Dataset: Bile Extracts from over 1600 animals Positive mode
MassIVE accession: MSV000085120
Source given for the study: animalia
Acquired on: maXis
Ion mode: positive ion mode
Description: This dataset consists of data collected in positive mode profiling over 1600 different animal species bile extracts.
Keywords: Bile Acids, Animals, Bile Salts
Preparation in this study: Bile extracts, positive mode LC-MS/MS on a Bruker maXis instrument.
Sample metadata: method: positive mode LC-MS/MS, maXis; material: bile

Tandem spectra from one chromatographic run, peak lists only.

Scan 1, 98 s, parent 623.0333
540.0073|999,
623.0317|921,
477.9883|431,
558.0155|311,
393.9677|278,
475.9931|240,
455.9873|210,
413.9756|176,
415.9720|161,
331.9528|122,
541.0106|120,
351.9607|88,
289.9422|76,
287.9462|69,
478.9796|58,
353.9541|57,
457.9830|55,
559.0175|51,
269.9370|46,
291.9428|44,
391.9791|44,
352.9382|42,
333.9499|42,
290.9285|42,
311.9471|38,
371.9678|37,
204.9718|35,
395.9579|35

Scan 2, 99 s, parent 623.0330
540.0081|999,
623.0350|811,
477.9902|410,
558.0178|305,
393.9707|263,
475.9936|235,
455.9867|225,
413.9782|147,
415.9722|146,
331.9543|139,
541.0103|120,
351.9578|93,
289.9444|79,
290.9301|56,
559.0233|56,
287.9469|55,
353.9519|52,
457.9855|49,
395.9660|49,
478.9862|48,
274.9304|46,
311.9447|44,
269.9377|41,
352.9395|41,
373.9608|38,
391.9736|38,
247.9283|38,
329.9522|36

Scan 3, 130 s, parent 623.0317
540.0051|999,
623.0326|864,
477.9894|356,
558.0173|346,
393.9701|230,
475.9924|224,
455.9885|201,
541.0042|163,
413.9795|126,
415.9721|124,
331.9533|119,
351.9570|99,
352.9430|59,
353.9578|58,
457.9831|57,
289.9391|52,
329.9642|50,
395.9609|46,
287.9435|46,
478.9880|43,
373.9643|43,
333.9507|41,
559.0137|40,
269.9369|40,
309.9530|39,
291.9386|39,
416.9592|37,
125.9899|37

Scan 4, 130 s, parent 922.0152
922.0101|999,
644.0060|75,
301.1376|56,
465.0741|52

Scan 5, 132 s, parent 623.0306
540.0056|999,
623.0323|871,
477.9894|405,
558.0158|339,
393.9706|231,
455.9863|227,
475.9939|212,
331.9528|130,
415.9750|130,
413.9753|130,
541.0114|129,
351.9599|76,
289.9441|66,
290.9272|53,
457.9852|53,
269.9337|51,
478.9856|50,
291.9384|50,
395.9624|46,
371.9643|46,
373.9643|44,
539.8950|43,
559.0227|43,
333.9410|42,
352.9435|41,
353.9458|40,
329.9587|40,
274.9298|34

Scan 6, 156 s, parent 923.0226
301.0746|999,
923.0324|120,
302.0702|119,
303.0654|78,
300.9214|31,
226.0296|31,
319.0911|31,
436.1437|29,
644.0034|28,
300.9846|25,
557.9309|24,
471.0180|23

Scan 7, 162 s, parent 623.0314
540.0035|999,
623.0314|828,
477.9882|419,
558.0167|402,
393.9694|252,
455.9853|219,
475.9921|219,
415.9745|171,
331.9537|146,
413.9761|146,
351.9568|126,
541.0051|118,
289.9444|107,
457.9830|93,
269.9372|63,
478.9811|60,
395.9555|59,
353.9566|57,
290.9277|56,
291.9419|54,
373.9641|51,
125.9886|46,
559.0176|44,
287.9475|44,
311.9504|42,
329.9518|40,
333.9493|40,
391.9713|40

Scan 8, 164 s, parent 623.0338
540.0065|999,
623.0298|952,
477.9895|416,
558.0162|404,
393.9706|299,
475.9931|280,
455.9861|207,
413.9766|158,
331.9493|147,
541.0090|137,
351.9592|116,
415.9769|111,
289.9428|95,
415.9547|80,
457.9849|77,
353.9508|65,
291.9370|64,
269.9378|61,
373.9635|58,
329.9563|57,
559.0220|53,
395.9581|50,
333.9525|46,
287.9463|45,
478.9770|45,
391.9731|44,
476.9979|44,
416.9657|44

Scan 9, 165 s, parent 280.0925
124.0859|999,
204.0435|606,
108.0447|572,
156.0112|507,
213.1089|193,
233.1317|117,
95.0575|116,
125.0870|105,
187.0364|103,
109.0431|101,
206.0344|77,
205.0318|65,
246.1182|64,
157.0134|63,
247.1248|61,
135.0752|60,
219.1153|59,
105.0484|59,
99.0562|57,
186.0350|57,
219.0521|57,
123.0533|54,
107.0568|50,
105.0662|49,
127.0910|48,
171.0927|48,
110.0404|47,
141.1240|47

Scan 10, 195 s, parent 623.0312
623.0321|999,
540.0059|975,
477.9882|450,
558.0167|354,
455.9869|269,
475.9945|267,
393.9707|263,
415.9728|173,
413.9779|172,
541.0111|129,
331.9542|123,
351.9579|117,
289.9408|83,
457.9794|76,
559.0167|53,
292.9296|52,
290.9273|50,
329.9567|47,
353.9515|46,
373.9680|46,
333.9441|45,
274.9325|43,
395.9623|43,
391.9777|41,
291.9348|40,
269.9336|40,
287.9440|40,
247.9316|38

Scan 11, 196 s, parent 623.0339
623.0315|999,
540.0042|995,
477.9887|405,
558.0152|327,
475.9958|267,
393.9687|234,
455.9877|198,
413.9756|164,
415.9717|161,
541.0101|155,
331.9512|145,
351.9598|114,
289.9398|101,
457.9871|79,
269.9387|65,
291.9386|65,
329.9563|60,
478.9808|56,
373.9624|55,
287.9439|53,
353.9521|52,
411.9832|49,
125.9898|45,
311.9465|45,
245.9390|42,
391.9722|42,
349.9639|42,
292.9233|40

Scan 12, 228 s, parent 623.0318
540.0073|999,
623.0309|871,
477.9892|398,
558.0167|330,
393.9706|252,
455.9884|240,
475.9928|234,
413.9720|141,
415.9723|133,
331.9527|122,
541.0066|104,
351.9590|81,
289.9433|69,
457.9812|67,
478.9962|57,
269.9363|54,
287.9469|49,
333.9442|44,
559.0135|44,
291.9413|43,
353.9563|43,
125.9886|43,
329.9565|42,
290.9241|41,
373.9642|38,
309.9505|38,
245.9393|37,
247.9291|37

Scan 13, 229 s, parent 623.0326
540.0060|999,
623.0327|823,
477.9881|366,
558.0162|324,
393.9682|213,
475.9932|210,
455.9875|197,
415.9716|153,
413.9781|137,
331.9506|133,
541.0073|104,
351.9601|94,
289.9433|73,
395.9679|68,
353.9500|56,
457.9870|52,
373.9636|51,
478.9766|45,
411.9779|44,
391.9744|43,
291.9392|41,
204.9734|37,
247.9324|35,
559.0194|35,
333.9512|34,
371.9712|32,
349.9586|31,
290.9177|30

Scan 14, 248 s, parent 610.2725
610.2709|999,
184.0709|92,
558.2917|73,
256.0097|69,
572.2780|67,
592.2671|62,
279.0397|48,
556.2737|44,
590.7542|39,
469.3004|38,
540.2707|38,
120.0853|38,
218.0082|37,
95.0915|35,
357.1282|35,
571.2545|35,
440.2169|34,
181.1221|34,
237.9954|34,
342.1492|33,
576.2923|33,
451.2549|32,
554.1747|32,
497.1769|31

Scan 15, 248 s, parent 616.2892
616.2888|999,
169.9872|75,
385.3063|71,
177.1319|43,
226.0124|41,
203.1782|39,
383.2016|37,
379.3055|35,
614.2323|32,
140.0678|27,
151.1342|27,
157.0874|27,
275.1349|27,
610.2396|26,
212.0815|26,
522.2655|26,
613.2335|26

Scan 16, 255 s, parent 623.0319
540.0054|999,
623.0325|950,
477.9900|407,
558.0164|313,
455.9879|246,
475.9929|236,
393.9684|201,
413.9760|160,
415.9712|145,
541.0109|130,
331.9523|128,
351.9572|100,
289.9409|71,
457.9856|65,
291.9382|56,
353.9552|54,
395.9672|50,
329.9593|45,
287.9447|41,
373.9610|41,
478.9775|40,
349.9671|39,
476.9971|38,
247.9346|35,
290.9248|34

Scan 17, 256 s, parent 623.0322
540.0067|999,
623.0316|953,
477.9884|375,
558.0159|338,
475.9938|238,
393.9682|217,
455.9857|183,
415.9711|174,
413.9765|147,
541.0101|121,
331.9536|111,
351.9581|87,
457.9837|65,
289.9425|64,
287.9457|53,
269.9352|51,
353.9548|48,
290.9238|44,
395.9626|44,
291.9367|44,
329.9562|43,
478.9841|43,
333.9476|42,
373.9622|41,
125.9912|41,
559.0192|38,
352.9422|36

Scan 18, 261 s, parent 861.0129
520.3074|999,
556.3296|543,
538.3195|441,
502.2983|386,
521.3113|338,
574.3387|261,
557.3331|189,
539.3232|137,
503.2994|129,
522.3105|105,
575.3443|87,
558.3337|62,
253.1924|42,
504.2960|40,
377.2850|36,
540.3218|32,
264.0899|31,
576.3397|28,
236.0572|25,
523.3121|24,
126.0218|22

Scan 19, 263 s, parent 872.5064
596.3234|999,
520.3086|583,
597.3268|336,
556.3322|275,
502.2961|245,
538.3174|227,
521.3135|202,
578.3166|202,
574.3385|145,
598.3249|97,
503.3001|80,
579.3223|78,
557.3299|77,
560.3051|72,
522.3088|71,
539.3262|66,
575.3467|55,
558.3304|39,
542.2874|36,
580.3170|32,
540.3122|30,
264.0922|28,
599.3282|26,
504.2965|26,
253.1939|24,
377.2845|24,
561.3029|24,
321.2562|23

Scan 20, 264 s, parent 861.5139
520.3082|999,
556.3304|530,
538.3193|424,
502.2957|389,
521.3116|379,
574.3427|316,
557.3353|216,
539.3239|141,
503.3006|131,
575.3431|104,
522.3110|96,
558.3315|73,
253.1927|65,
504.2984|43,
540.3230|43,
576.3464|37,
236.0570|33,
523.3179|31,
126.0220|27,
321.2571|24,
264.0865|21

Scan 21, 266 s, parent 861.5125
520.3096|999,
556.3309|522,
502.2980|397,
521.3110|362,
538.3195|319,
574.3403|259,
503.3040|172,
539.3243|168,
557.3372|167,
522.3128|114,
575.3472|107,
253.1925|61,
504.3037|59,
558.3398|56,
264.0836|45,
377.2816|43,
502.2034|41,
236.0562|40,
540.3108|32,
576.3401|31,
576.3018|25,
502.1546|23,
559.3081|22,
596.3243|21,
574.2165|21

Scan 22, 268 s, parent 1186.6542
596.3193|999,
618.3030|330,
597.3228|236,
612.2963|146,
520.2955|143,
578.3127|142,
556.3262|120,
574.3423|97,
1169.6549|95,
579.3122|82,
619.3138|80,
613.2939|73,
598.3351|68,
521.3152|54,
560.3000|53,
598.2894|53,
538.3287|46,
557.3354|46,
1170.6378|44,
596.2037|43,
599.3235|39,
502.2999|38,
599.2797|38,
613.2475|38,
1077.5425|37,
558.2711|37,
619.2324|34,
1149.6082|32

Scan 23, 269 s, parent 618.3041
540.0055|999,
618.3030|929,
558.0167|445,
477.9872|433,
475.9932|273,
393.9695|266,
455.9844|216,
413.9739|195,
415.9720|146,
331.9549|144,
351.9594|99,
457.9858|86,
269.9375|85,
289.9412|84,
352.9423|84,
311.9488|80,
287.9468|74,
373.9579|68,
612.2980|64,
125.9907|62,
274.9335|61,
226.0102|61,
391.9764|60,
290.9254|59,
616.2788|57,
329.9536|51,
612.2650|48,
309.9484|47

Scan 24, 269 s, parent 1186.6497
596.3206|999,
597.3271|305,
618.3025|244,
1169.6511|163,
1170.6523|142,
598.3277|130,
574.3403|128,
619.3110|92,
538.3284|88,
556.3351|88,
1169.5699|64,
1186.6414|58,
1171.6440|56,
1167.6168|54,
520.2806|54,
596.2105|52,
556.2986|50,
594.2864|47,
1168.6570|47,
575.3531|44,
599.3247|43,
520.3182|43,
1078.5366|42,
612.2598|42,
613.2852|41,
502.3097|40,
578.3144|40,
1079.5625|36

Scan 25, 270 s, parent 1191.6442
618.3060|999,
596.3264|789,
597.3237|511,
619.2942|269,
1191.6479|256,
598.3250|213,
574.3401|202,
520.2978|174,
620.3113|149,
1170.6647|131,
597.2255|122,
556.3081|104,
599.3275|95,
619.2300|93,
538.3257|92,
557.3350|91,
1169.6680|85,
575.3342|80,
1174.6552|73,
1171.6863|65,
591.3834|64,
1172.6312|60,
1169.6029|58,
612.3022|50,
1173.5952|50,
502.3040|45,
1175.5618|44,
578.2314|42

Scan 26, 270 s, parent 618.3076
540.0052|999,
618.3040|936,
477.9898|445,
558.0186|384,
393.9703|286,
475.9910|261,
455.9846|182,
331.9539|147,
415.9714|139,
413.9765|137,
351.9590|99,
289.9462|88,
612.2886|62,
539.9034|62,
125.9890|59,
290.9250|52,
457.9821|50,
352.9449|48,
615.2927|48,
373.9674|48,
226.0111|48,
395.9590|48,
616.2708|44,
291.9362|43,
248.9834|42,
353.9634|42,
287.9489|42,
494.0136|40

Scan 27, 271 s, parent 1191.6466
618.3091|999,
596.3207|430,
597.3268|321,
619.3013|299,
578.3016|182,
618.2016|132,
520.3029|129,
538.3101|129,
620.2889|117,
598.3269|113,
556.3376|105,
1191.6578|102,
574.3414|95,
575.3511|81,
556.2935|59,
619.1951|55,
597.2723|55,
557.3292|54,
521.2863|54,
614.2894|50,
580.2993|47,
502.2970|44,
600.2886|43,
1164.5746|40,
612.2549|38,
619.1492|38,
602.2883|37,
579.3217|37

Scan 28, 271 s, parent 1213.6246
618.3060|999,
619.3135|524,
1213.6224|474,
596.3248|279,
1192.6628|230,
620.3106|210,
597.3201|164,
1193.6577|130,
1207.6169|125,
618.2153|121,
1209.5889|121,
578.2744|108,
520.3040|98,
560.3015|91,
574.3251|91,
621.3118|85,
1191.6642|83,
556.3317|83,
612.2998|76,
522.2922|73,
1194.6196|72,
634.2640|68,
1208.6339|67,
538.3079|65,
521.2895|64,
1208.5359|62,
619.2167|61,
575.3550|60

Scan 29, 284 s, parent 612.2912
612.2831|999,
558.2945|108,
594.2958|97,
148.0028|88,
610.2597|55,
261.0952|45,
355.2273|45,
234.1361|45,
271.1883|45,
489.9717|45

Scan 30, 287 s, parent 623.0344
540.0051|999,
623.0309|867,
477.9879|406,
558.0161|331,
393.9689|250,
455.9858|245,
475.9956|205,
413.9758|169,
415.9719|160,
541.0096|129,
331.9565|110,
351.9595|95,
289.9432|85,
457.9839|74,
478.9878|74,
287.9446|69,
353.9582|66,
204.9728|61,
291.9358|52,
373.9612|50,
352.9394|50,
329.9564|48,
269.9338|48,
559.0189|45,
125.9902|39,
476.9929|39,
290.9208|38,
414.9665|38

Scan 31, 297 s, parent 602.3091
602.3130|999,
600.3030|104,
226.0076|84,
381.2631|42,
328.1563|38,
306.2179|38,
324.2784|37,
475.2939|37

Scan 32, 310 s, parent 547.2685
142.9376|999,
427.3250|140,
428.3196|61,
144.9295|53,
445.3175|50,
160.9476|49,
494.0013|41,
135.1193|39,
416.1778|34,
456.0103|34

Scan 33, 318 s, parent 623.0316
540.0060|999,
623.0318|927,
477.9876|423,
558.0139|371,
393.9666|273,
475.9935|251,
455.9854|233,
413.9734|183,
331.9472|151,
415.9705|133,
541.0054|114,
457.9886|113,
289.9421|101,
351.9611|87,
373.9647|75,
353.9460|73,
329.9640|62,
125.9927|60,
411.9828|60,
478.9881|59,
311.9451|57,
204.9725|54,
352.9498|53,
290.9254|51,
559.0078|51,
371.9605|46,
333.9458|46,
266.9249|44

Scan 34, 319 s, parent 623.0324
540.0057|999,
623.0301|856,
477.9893|384,
558.0159|371,
475.9950|267,
455.9873|230,
393.9676|207,
331.9525|176,
413.9725|142,
541.0094|136,
415.9736|123,
351.9633|101,
353.9517|79,
125.9913|71,
329.9557|69,
478.9827|68,
289.9372|61,
395.9651|57,
269.9391|57,
291.9344|56,
457.9749|54,
539.8842|53,
559.0118|51,
371.9646|48,
373.9611|47,
290.9223|47,
349.9684|45,
333.9510|41

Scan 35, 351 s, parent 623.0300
623.0346|999,
540.0032|956,
477.9866|444,
558.0135|316,
455.9866|256,
393.9719|206,
413.9742|200,
475.9905|174,
415.9698|154,
351.9586|137,
541.0068|130,
331.9570|121,
289.9436|82,
478.9792|68,
291.9402|61,
248.9775|59,
478.9998|59,
287.9467|53,
559.0118|53,
329.9553|51,
333.9518|51,
245.9353|50,
457.9811|50,
269.9209|50,
414.9749|49,
353.9564|47,
292.9238|47,
496.0063|46

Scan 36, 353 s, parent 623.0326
540.0089|999,
623.0305|827,
477.9904|326,
475.9911|251,
558.0142|250,
455.9853|202,
393.9678|189,
413.9762|173,
415.9636|128,
541.0100|118,
331.9537|110,
351.9630|96,
353.9523|84,
245.9342|70,
455.9367|65,
457.9874|64,
289.9393|62,
290.9285|57,
373.9641|56,
291.9358|52,
287.9439|51,
311.9445|46,
290.0063|45,
309.9509|43,
411.9836|43,
269.9401|42,
414.9626|42,
333.9503|41

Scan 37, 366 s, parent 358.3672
358.3693|999,
340.3615|156,
184.0722|141,
341.3640|115,
99.0469|46,
97.0429|43,
275.1979|40,
113.0452|37,
356.3529|37,
123.0792|37

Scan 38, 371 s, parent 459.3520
459.3550|999,
196.1341|47,
185.0871|41,
129.0678|40,
304.1814|39,
345.2301|39

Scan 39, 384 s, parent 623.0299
540.0093|999,
623.0300|853,
477.9919|383,
558.0131|373,
455.9861|280,
475.9888|278,
393.9713|209,
415.9720|202,
413.9765|152,
541.0136|117,
184.0713|116,
351.9655|106,
331.9509|101,
289.9480|77,
414.9655|72,
288.9274|64,
478.9793|64,
204.9742|60,
352.9526|60,
457.9767|53,
353.9501|52,
391.9557|52,
559.0280|51,
329.9540|49,
373.9537|48,
371.9693|42,
291.9384|41,
354.9388|40

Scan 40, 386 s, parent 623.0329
540.0081|999,
623.0285|839,
477.9878|382,
558.0110|351,
475.9949|284,
455.9849|265,
393.9740|217,
413.9761|163,
415.9710|159,
351.9651|150,
289.9418|116,
541.0064|102,
331.9504|99,
311.9509|91,
291.9367|86,
269.9399|78,
478.9888|68,
395.9656|65,
184.0683|64,
352.9433|63,
457.9823|60,
539.8936|60,
204.9711|57,
287.9495|55,
373.9580|52,
391.9613|48,
354.9448|48,
540.9657|46

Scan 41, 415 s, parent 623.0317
623.0334|999,
540.0066|906,
477.9941|316,
558.0201|277,
475.9917|236,
455.9865|195,
393.9656|182,
415.9762|172,
413.9738|160,
351.9587|117,
331.9515|92,
290.9296|91,
289.9425|90,
541.0065|80,
559.0231|68,
478.9937|58,
373.9714|58,
539.9068|58,
329.9597|57,
395.9664|53,
477.9217|51,
457.9782|51,
123.9958|48,
267.9373|43,
337.1932|41,
285.9456|41,
269.9369|41,
349.9601|41

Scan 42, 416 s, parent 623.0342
540.0078|999,
623.0373|824,
477.9881|450,
558.0169|278,
455.9876|255,
475.9955|214,
413.9782|213,
415.9774|197,
393.9660|186,
331.9526|127,
541.0072|118,
289.9352|102,
373.9665|95,
351.9622|94,
395.9655|77,
274.9266|75,
331.9243|72,
353.9473|71,
204.9762|65,
478.9848|64,
457.9707|62,
391.9741|60,
269.9462|57,
287.9447|54,
540.9396|54,
184.0735|53,
292.9319|46,
168.0116|45

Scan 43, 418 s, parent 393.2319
102.9857|999,
135.0095|366,
120.9942|179,
391.2807|87,
122.9897|70,
102.9569|59,
103.9804|52,
211.0287|52,
149.0173|43,
104.9469|41

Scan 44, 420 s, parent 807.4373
415.2102|999,
416.2122|241,
184.0709|126,
417.2135|77

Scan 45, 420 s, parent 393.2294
102.9837|999,
135.0092|393,
120.9953|340,
104.9858|130,
391.2851|97,
262.1771|92,
140.0703|68,
102.9507|64,
122.9821|58,
184.0727|55,
178.0324|53,
103.9866|48,
131.0872|48,
264.2802|46,
103.9651|45,
188.9951|45,
263.1822|44

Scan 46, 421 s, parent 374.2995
374.2972|999,
184.0725|174,
264.2722|79,
224.0447|67,
265.2709|62,
149.1241|57,
135.1150|50,
130.9248|48,
177.9428|48,
213.0116|48,
133.1017|47

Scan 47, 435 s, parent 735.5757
184.0712|999,
379.2791|532,
185.0754|190,
380.2857|108,
379.2076|25,
376.3222|21,
379.1745|20

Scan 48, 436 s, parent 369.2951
369.2973|999,
184.0685|137,
264.2637|68,
265.2648|53,
111.0789|43,
352.2000|39,
185.0794|38,
282.1217|38,
115.0497|36,
172.9704|36,
193.1495|35

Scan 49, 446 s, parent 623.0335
540.0043|999,
623.0331|878,
477.9921|485,
558.0125|279,
393.9701|276,
455.9885|268,
475.9921|260,
331.9489|161,
415.9743|161,
413.9774|158,
541.0177|156,
289.9428|124,
351.9572|90,
353.9539|78,
290.9248|76,
291.9401|64,
287.9469|61,
269.9368|60,
478.9739|59,
373.9617|58,
309.9510|57,
354.9410|54,
125.9876|53,
559.0282|50,
287.9251|46,
411.9595|46,
274.9343|43,
333.9302|42

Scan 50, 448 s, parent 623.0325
540.0063|999,
623.0342|990,
558.0190|506,
477.9905|366,
393.9734|294,
475.9943|284,
415.9731|222,
455.9834|166,
541.0092|162,
413.9726|157,
331.9546|119,
351.9553|114,
539.9056|86,
457.9850|85,
353.9521|79,
291.9395|78,
395.9654|77,
309.9440|76,
287.9478|69,
477.9063|68,
371.9669|67,
333.9484|65,
289.9396|64,
290.9207|60,
125.9903|60,
478.9947|54,
292.9185|52,
269.9315|52

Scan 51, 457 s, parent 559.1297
559.1249|999,
135.0042|71,
264.2629|54,
249.1170|52,
286.1733|51,
224.0708|50,
319.2241|48
